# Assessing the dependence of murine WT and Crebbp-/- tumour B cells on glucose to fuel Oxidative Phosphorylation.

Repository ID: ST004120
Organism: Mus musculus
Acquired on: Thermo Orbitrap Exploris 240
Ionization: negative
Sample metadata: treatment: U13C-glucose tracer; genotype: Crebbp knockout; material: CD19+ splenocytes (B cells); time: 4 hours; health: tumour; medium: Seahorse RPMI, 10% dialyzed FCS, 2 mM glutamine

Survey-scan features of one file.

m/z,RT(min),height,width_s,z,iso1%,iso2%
165.058,0.22,1.1e5,10,-,-,-
79.957,0.36,8.4e4,15,-,-,-
166.050,0.36,6.5e4,19,-,-,-
166.050,0.37,6.7e4,25,-,-,-
634.251,0.48,3.0e4,62,-,-,-
328.016,0.53,3.6e4,22,-,-,-
116.929,0.55,2.3e5,22,-,-,-
165.058,0.55,1.2e5,24,1,21,-
194.906,0.55,1.2e5,33,-,-,-
76.988,0.61,3.4e4,12,-,-,-
79.957,0.69,7.6e4,12,-,-,-
166.050,0.72,6.0e4,14,-,-,-
73.030,0.73,5.6e5,29,-,-,-
106.041,0.80,3.6e5,4,-,-,-
83.025,0.80,1.3e5,4,-,-,-
166.059,0.80,5.9e4,27,-,-,-
166.060,0.80,5.3e4,3,-,-,-
111.056,0.80,3.7e4,17,-,-,-
110.036,0.80,3.4e4,11,-,-,-
105.046,0.80,3.2e4,60,-,-,-
79.957,0.83,8.8e4,6,-,-,-
166.051,0.89,6.3e4,15,-,-,-
166.057,0.94,1.3e5,5,-,-,-
79.957,0.94,8.6e4,8,-,-,-
611.115,0.95,3.3e4,62,-,-,-
106.041,0.97,2.3e5,4,-,-,-
165.058,0.98,1.1e5,13,-,-,-
116.035,0.98,4.3e4,7,-,-,-
79.957,1.02,8.7e4,7,-,-,-
115.007,1.03,3.0e4,48,-,-,-
166.050,1.06,6.9e4,32,-,-,-
76.988,1.11,8.4e4,6,-,-,-
166.059,1.11,6.0e4,19,-,-,-
186.077,1.11,3.5e4,67,-,-,-
79.957,1.12,7.5e4,8,-,-,-
750.528,1.17,2.9e5,5,1,42,-
769.503,1.17,2.9e5,8,-,-,-
819.519,1.17,2.1e5,6,1,59,-
98.507,1.17,1.7e5,4,-,-,-
797.535,1.17,1.6e5,6,1,50,-
817.503,1.17,1.3e5,9,1,49,-
793.502,1.17,1.0e5,8,1,43,-
821.536,1.17,9.9e4,6,1,55,-
461.160,1.17,8.9e4,12,-,-,-
723.480,1.17,5.6e4,4,-,-,-
843.518,1.17,5.4e4,5,-,-,-
824.549,1.17,5.1e4,6,-,-,-
753.538,1.19,4.5e5,6,1,33,13
771.519,1.19,4.2e5,10,-,-,-
833.518,1.19,3.4e5,8,-,-,-
795.519,1.19,2.8e5,7,1,53,-
745.503,1.19,2.6e5,6,-,-,-
83.058,1.19,9.6e4,15,-,-,-
98.618,1.19,4.1e4,4,-,-,-
848.545,1.19,4.0e4,4,-,-,-
83.170,1.19,4.0e4,4,-,-,-
861.553,1.20,4.4e5,7,1,57,15
98.395,1.20,4.2e5,6,-,-,-
832.514,1.20,3.8e5,6,-,-,-
782.498,1.20,2.5e5,7,1,61,-
92.726,1.20,2.2e5,6,-,-,-
473.283,1.20,2.1e5,26,-,-,-
392.761,1.20,1.9e5,9,2,55,-
881.519,1.20,1.9e5,6,1,68,-
869.554,1.20,1.6e5,6,1,73,-
666.060,1.20,1.5e5,9,1,47,-
891.570,1.20,1.4e5,6,-,-,-
871.535,1.20,1.4e5,7,1,50,-
404.761,1.20,1.2e5,6,2,57,-
418.776,1.20,1.2e5,8,2,56,-
92.838,1.20,1.1e5,6,-,-,-
98.171,1.20,9.0e4,6,-,-,-
87.393,1.20,7.8e4,6,-,-,-
95.281,1.20,7.3e4,6,-,-,-
719.487,1.20,6.5e4,9,-,-,-
90.059,1.20,6.1e4,5,-,-,-
116.035,1.20,4.7e4,9,-,-,-
416.761,1.22,3.9e5,8,2,63,-
758.498,1.22,3.7e5,8,1,46,-
339.200,1.22,3.4e5,17,-,-,-
784.514,1.22,2.7e5,9,1,59,51
587.385,1.22,2.0e5,10,2,84,-
794.573,1.22,1.4e5,11,1,47,-
732.482,1.22,1.3e5,10,1,43,-
770.510,1.22,1.2e5,19,-,-,-
379.753,1.22,7.8e4,5,-,-,-
723.981,1.22,5.1e4,6,-,-,-
402.745,1.23,8.3e4,6,-,-,-
85.172,1.23,7.7e4,15,-,-,-
780.588,1.23,6.6e4,4,-,-,-
776.561,1.25,5.0e5,19,1,52,-
778.578,1.25,4.3e5,21,-,-,-
681.297,1.25,2.3e5,12,-,-,-
395.244,1.25,1.8e5,13,-,-,-
165.058,1.25,1.6e5,16,-,-,-
309.280,1.25,1.1e5,12,-,-,-
82.946,1.25,1.1e5,17,-,-,-
653.302,1.25,9.5e4,12,-,-,-
84.724,1.25,8.0e4,9,-,-,-
279.164,1.25,6.2e4,5,-,-,-
689.495,1.25,6.2e4,4,-,-,-
83.170,1.25,6.1e4,5,-,-,-
250.145,1.26,2.6e5,10,-,-,-
769.550,1.26,2.6e5,14,1,37,-
293.180,1.26,1.8e5,6,-,-,-
77.477,1.26,1.5e5,10,-,-,-
413.164,1.26,1.1e5,9,-,-,-
309.174,1.26,9.8e4,10,-,-,-
701.532,1.26,9.1e4,20,-,-,-
760.493,1.26,7.7e4,7,-,-,-
435.958,1.26,7.6e4,5,-,-,-
317.140,1.26,7.0e4,9,-,-,-
712.294,1.26,6.8e4,4,-,-,-
77.589,1.26,5.6e4,5,-,-,-
716.524,1.28,4.0e5,21,-,-,-
297.153,1.28,3.3e5,11,-,-,-
299.259,1.28,2.2e5,13,-,-,-
892.571,1.28,2.0e5,17,1,58,-
755.570,1.28,1.9e5,22,-,-,-
483.273,1.28,1.1e5,8,-,-,-
327.233,1.28,9.4e4,5,-,-,-
861.529,1.28,8.2e4,8,-,-,-
87.838,1.28,5.7e4,5,-,-,-
714.508,1.29,5.5e5,20,1,46,-
311.099,1.29,2.6e5,11,-,-,-
271.228,1.29,2.3e5,16,-,-,-
840.540,1.29,1.8e5,16,-,-,-
682.300,1.29,1.1e5,10,-,-,-
242.221,1.29,9.8e4,26,-,-,-
879.595,1.29,9.7e4,20,-,-,-
447.064,1.29,9.3e4,12,-,-,-
314.140,1.29,6.2e4,10,-,-,-
534.489,1.29,5.8e4,4,-,-,-
509.289,1.29,5.4e4,5,-,-,-
724.530,1.31,4.2e5,20,-,-,-
255.240,1.31,3.8e5,5,-,-,-
362.237,1.31,2.5e5,10,-,-,-
279.233,1.31,2.2e5,14,-,-,-
894.586,1.31,2.0e5,18,-,-,-
373.259,1.31,1.5e5,17,-,-,-
339.327,1.31,1.4e5,14,-,-,-
221.155,1.31,1.0e5,26,-,-,-
698.558,1.31,8.2e4,5,-,-,-
340.203,1.31,8.2e4,8,-,-,-
871.590,1.32,4.8e5,20,-,-,-
313.079,1.32,3.6e5,15,-,-,-
115.030,1.32,3.1e5,12,-,-,-
373.045,1.32,2.4e5,10,-,-,-
269.212,1.32,1.7e5,31,-,-,-
371.280,1.32,1.5e5,13,-,-,-
307.166,1.32,1.5e5,28,-,-,-
312.172,1.32,1.3e5,18,-,-,-
90.951,1.32,1.2e5,18,-,-,-
303.233,1.32,1.2e5,8,-,-,-
277.145,1.32,1.1e5,11,-,-,-
326.234,1.32,1.0e5,9,-,-,-
127.076,1.32,9.9e4,31,-,-,-
71.067,1.32,9.7e4,8,-,-,-
639.153,1.32,9.6e4,8,-,-,-
239.129,1.32,9.6e4,6,-,-,-
673.482,1.32,9.5e4,8,-,-,-
93.618,1.32,8.7e4,19,-,-,-
330.171,1.32,8.6e4,5,-,-,-
644.599,1.32,8.3e4,8,-,-,-
390.268,1.32,6.3e4,10,-,-,-
307.264,1.32,5.8e4,7,-,-,-
807.595,1.34,3.9e5,24,-,-,-
795.555,1.34,3.0e5,22,1,41,-
828.576,1.34,2.9e5,15,-,-,-
816.539,1.34,2.9e5,16,-,-,-
403.306,1.34,2.8e5,15,-,-,-
702.545,1.34,2.3e5,21,-,-,-
878.592,1.34,2.2e5,13,-,-,-
852.576,1.34,2.0e5,17,1,57,-
293.176,1.34,1.9e5,18,-,-,-
613.541,1.34,1.1e5,12,1,62,-
114.056,1.34,8.8e4,21,-,-,-
91.287,1.34,7.2e4,22,-,-,-
112.999,1.34,7.1e4,6,-,-,-
375.311,1.35,5.5e5,16,1,32,20
854.592,1.35,3.5e5,20,1,65,-
199.170,1.35,3.4e5,15,-,-,-
741.528,1.35,3.0e5,15,-,-,-
700.529,1.35,2.3e5,18,-,-,-
779.581,1.35,2.3e5,21,-,-,-
717.528,1.35,1.9e5,20,-,-,-
400.307,1.35,1.9e5,12,-,-,-
686.547,1.35,1.8e5,14,-,-,-
373.277,1.35,1.8e5,17,-,-,-
712.578,1.35,1.7e5,15,-,-,-
255.250,1.35,1.5e5,8,-,-,-
145.051,1.35,1.4e5,13,-,-,-
805.580,1.35,1.3e5,21,-,-,-
315.254,1.35,1.2e5,16,-,-,-
169.123,1.35,1.1e5,27,-,-,-
719.534,1.35,9.2e4,21,-,-,-
756.573,1.35,8.2e4,16,-,-,-
715.581,1.35,7.8e4,5,-,-,-
88.061,1.35,6.7e4,11,-,-,-
864.540,1.35,6.5e4,11,-,-,-
70.816,1.37,5.0e5,17,-,-,-
389.291,1.37,2.7e5,16,1,25,-
725.533,1.37,2.4e5,16,-,-,-
253.217,1.37,2.3e5,29,-,-,-
872.599,1.37,2.1e5,12,-,-,-
873.598,1.37,2.0e5,19,1,51,-
726.545,1.37,1.9e5,18,1,48,-
429.374,1.37,1.6e5,13,-,-,-
688.493,1.37,1.5e5,13,-,-,-
524.299,1.37,1.5e5,13,-,-,-
70.816,1.37,1.4e5,16,-,-,-
806.555,1.37,1.4e5,17,-,-,-
418.317,1.37,1.2e5,17,-,-,-
671.466,1.37,1.0e5,12,-,-,-
642.092,1.37,6.2e4,6,-,-,-
687.578,1.38,4.5e5,11,1,46,-
797.566,1.38,3.0e5,22,-,-,-
668.536,1.38,3.0e5,14,-,-,-
659.547,1.38,2.3e5,11,1,52,-
536.505,1.38,2.0e5,12,-,-,-
297.280,1.38,2.0e5,14,-,-,-
240.059,1.38,1.6e5,10,-,-,-
401.308,1.38,1.5e5,17,-,-,-
384.312,1.38,1.3e5,11,-,-,-
698.513,1.38,1.3e5,17,-,-,-
258.240,1.38,1.2e5,7,-,-,-
880.606,1.38,7.5e4,6,-,-,-
401.327,1.38,6.7e4,15,-,-,-
100.004,1.38,6.6e4,6,-,-,-
823.581,1.40,5.7e5,23,1,43,16
685.543,1.40,4.1e5,13,-,-,-
741.606,1.40,3.6e5,15,1,42,-
297.244,1.40,3.3e5,16,-,-,-
390.286,1.40,2.3e5,10,-,-,-
666.536,1.40,2.0e5,14,-,-,-
728.561,1.40,1.8e5,24,1,55,-
372.275,1.40,1.5e5,14,-,-,-
817.543,1.40,1.5e5,15,-,-,-
199.134,1.40,1.3e5,18,-,-,-
226.929,1.40,1.3e5,17,-,-,-
280.127,1.40,1.2e5,11,-,-,-
356.281,1.40,1.2e5,14,-,-,-
224.057,1.40,1.1e5,13,-,-,-
385.179,1.40,1.0e5,12,-,-,-
298.047,1.40,9.6e4,5,-,-,-
703.548,1.40,9.5e4,22,-,-,-
404.310,1.40,9.5e4,12,-,-,-
253.145,1.40,9.3e4,9,-,-,-
116.035,1.40,8.6e4,6,-,-,-
872.658,1.40,7.9e4,22,-,-,-
395.275,1.41,5.3e5,13,1,25,-
804.576,1.41,2.7e5,19,-,-,-
715.609,1.41,2.5e5,15,-,-,-
401.291,1.41,2.4e5,14,-,-,-
417.322,1.41,2.2e5,14,-,-,-
256.227,1.41,2.2e5,14,-,-,-
375.275,1.41,1.7e5,14,-,-,-
373.296,1.41,1.5e5,15,-,-,-
431.338,1.41,1.4e5,14,-,-,-
300.026,1.41,9.7e4,15,-,-,-
740.610,1.41,9.7e4,7,-,-,-
299.202,1.41,9.3e4,17,-,-,-
457.298,1.41,7.9e4,12,-,-,-
255.244,1.43,5.1e5,11,-,-,-
312.299,1.43,3.2e5,17,-,-,-
722.599,1.43,2.7e5,11,-,-,-
599.320,1.43,1.7e5,8,-,-,-
283.246,1.43,1.5e5,14,-,-,-
830.592,1.43,1.5e5,22,1,63,-
189.140,1.43,9.9e4,18,-,-,-
235.121,1.43,8.0e4,28,-,-,-
219.103,1.43,7.5e4,9,-,-,-
183.103,1.43,7.3e4,19,-,-,-
896.601,1.43,6.8e4,7,-,-,-
279.124,1.45,5.0e5,13,-,-,-
365.246,1.45,4.7e5,14,1,24,42
714.578,1.45,3.2e5,15,-,-,-
848.600,1.45,2.6e5,21,-,-,-
233.155,1.45,1.5e5,15,-,-,-
91.175,1.45,1.3e5,23,-,-,-
206.163,1.45,1.3e5,21,-,-,-
552.273,1.45,1.2e5,11,-,-,-
349.276,1.45,1.1e5,17,-,-,-
808.598,1.45,1.1e5,22,-,-,-
208.098,1.45,1.0e5,15,-,-,-
684.547,1.45,1.0e5,15,-,-,-
524.278,1.45,7.8e4,6,-,-,-
673.481,1.45,6.4e4,13,-,-,-
694.568,1.46,3.9e5,15,-,-,-
457.226,1.46,2.5e5,5,-,-,-
429.195,1.46,2.0e5,11,-,-,-
829.580,1.46,1.7e5,19,-,-,-
224.028,1.46,1.2e5,10,-,-,-
355.266,1.46,8.5e4,14,-,-,-
255.260,1.46,6.8e4,4,-,-,-
394.281,1.48,3.2e5,15,-,-,-
464.315,1.48,2.2e5,12,-,-,-
382.206,1.48,1.4e5,29,-,-,-
568.362,1.48,9.9e4,9,-,-,-
481.246,1.48,7.9e4,8,-,-,-
480.309,1.49,4.7e5,12,1,28,-
136.991,1.49,1.6e5,31,-,-,-
185.118,1.49,1.6e5,16,-,-,-
798.569,1.49,1.6e5,20,-,-,-
559.335,1.49,1.5e5,11,-,-,-
166.040,1.49,1.4e5,12,-,-,-
849.603,1.49,1.1e5,25,-,-,-
582.341,1.51,4.5e5,9,1,21,-
482.254,1.51,2.6e5,13,-,-,-
436.283,1.51,2.3e5,10,1,29,-
165.058,1.51,1.7e5,16,-,-,-
342.135,1.51,1.5e5,18,-,-,-
832.607,1.51,1.4e5,21,1,60,-
143.108,1.51,1.3e5,15,-,-,-
247.137,1.51,1.2e5,17,-,-,-
244.119,1.51,7.9e4,10,-,-,-
275.093,1.51,7.3e4,13,-,-,-
139.007,1.52,3.8e5,41,-,-,-
437.267,1.52,3.6e5,14,1,24,-
452.278,1.52,3.6e5,12,1,30,-
242.176,1.52,2.9e5,5,-,-,-
149.010,1.52,1.5e5,7,-,-,-
325.156,1.52,1.4e5,23,-,-,-
435.252,1.52,1.3e5,12,-,-,-
254.103,1.52,9.3e4,16,-,-,-
330.171,1.52,8.2e4,7,-,-,-
167.053,1.52,7.2e4,11,-,-,-
83.025,1.52,6.7e4,7,-,-,-
409.236,1.54,4.8e5,11,1,21,-
283.277,1.54,3.8e5,16,-,-,-
438.299,1.54,2.0e5,10,-,-,-
483.223,1.54,1.3e5,15,-,-,-
540.331,1.54,1.1e5,9,-,-,-
494.325,1.54,7.6e4,9,-,-,-
227.165,1.54,5.9e4,6,-,-,-
570.341,1.55,4.5e5,11,1,31,-
542.346,1.55,2.3e5,9,1,32,-
386.182,1.55,2.2e5,20,-,-,-
460.328,1.55,1.5e5,10,-,-,-
240.144,1.55,8.9e4,10,-,-,-
125.061,1.55,4.7e4,14,-,-,-
871.655,1.57,1.5e5,20,-,-,-
542.310,1.57,1.0e5,9,-,-,-
418.187,1.57,5.9e4,11,-,-,-
179.989,1.57,5.8e4,8,-,-,-
873.670,1.58,1.4e5,20,-,-,-
461.160,1.58,7.7e4,14,-,-,-
116.929,1.60,2.5e5,4,-,-,-
328.155,1.60,1.7e5,19,-,-,-
239.112,1.60,1.0e5,32,-,-,-
105.038,1.60,1.0e5,13,-,-,-
181.087,1.60,8.5e4,13,-,-,-
194.119,1.60,8.2e4,11,-,-,-
226.007,1.60,5.9e4,6,-,-,-
262.145,1.60,5.6e4,6,-,-,-
225.113,1.60,4.3e4,7,-,-,-
269.103,1.61,1.4e5,18,-,-,-
239.093,1.61,1.2e5,28,-,-,-
260.129,1.61,7.6e4,9,-,-,-
252.135,1.61,6.9e4,4,-,-,-
129.056,1.63,4.5e5,5,-,-,-
115.076,1.63,3.5e5,5,-,-,-
101.061,1.63,3.4e5,6,-,-,-
241.144,1.63,2.5e5,4,-,-,-
227.092,1.63,2.1e5,14,-,-,-
224.093,1.63,2.1e5,5,-,-,-
213.077,1.63,1.9e5,9,-,-,-
199.098,1.63,1.8e5,8,-,-,-
241.072,1.63,1.8e5,6,-,-,-
157.087,1.63,1.7e5,5,-,-,-
199.061,1.63,1.5e5,6,-,-,-
225.077,1.63,1.3e5,6,-,-,-
344.150,1.63,1.3e5,5,-,-,-
227.129,1.63,1.2e5,5,-,-,-
143.071,1.63,1.2e5,13,-,-,-
197.082,1.63,9.0e4,31,-,-,-
213.113,1.63,8.5e4,9,-,-,-
211.098,1.63,8.2e4,6,-,-,-
312.145,1.63,7.9e4,11,-,-,-
240.124,1.63,7.6e4,7,-,-,-
241.108,1.63,7.0e4,6,-,-,-
154.087,1.63,6.8e4,5,-,-,-
155.071,1.63,6.8e4,4,-,-,-
223.109,1.63,6.7e4,6,-,-,-
201.113,1.63,6.7e4,12,-,-,-
223.061,1.63,6.4e4,9,-,-,-
257.103,1.63,6.4e4,8,-,-,-
210.077,1.63,6.0e4,6,-,-,-
221.082,1.63,5.7e4,6,-,-,-
282.135,1.63,5.4e4,5,-,-,-
270.098,1.63,5.2e4,6,-,-,-
358.130,1.63,4.9e4,6,-,-,-
169.060,1.63,4.0e4,8,-,-,-
226.109,1.65,2.8e5,5,-,-,-
503.207,1.65,2.5e5,4,-,-,-
201.077,1.65,2.3e5,12,-,-,-
209.046,1.65,2.2e5,6,-,-,-
243.087,1.65,2.1e5,13,-,-,-
217.108,1.65,2.0e5,6,-,-,-
296.114,1.65,2.0e5,6,-,-,-
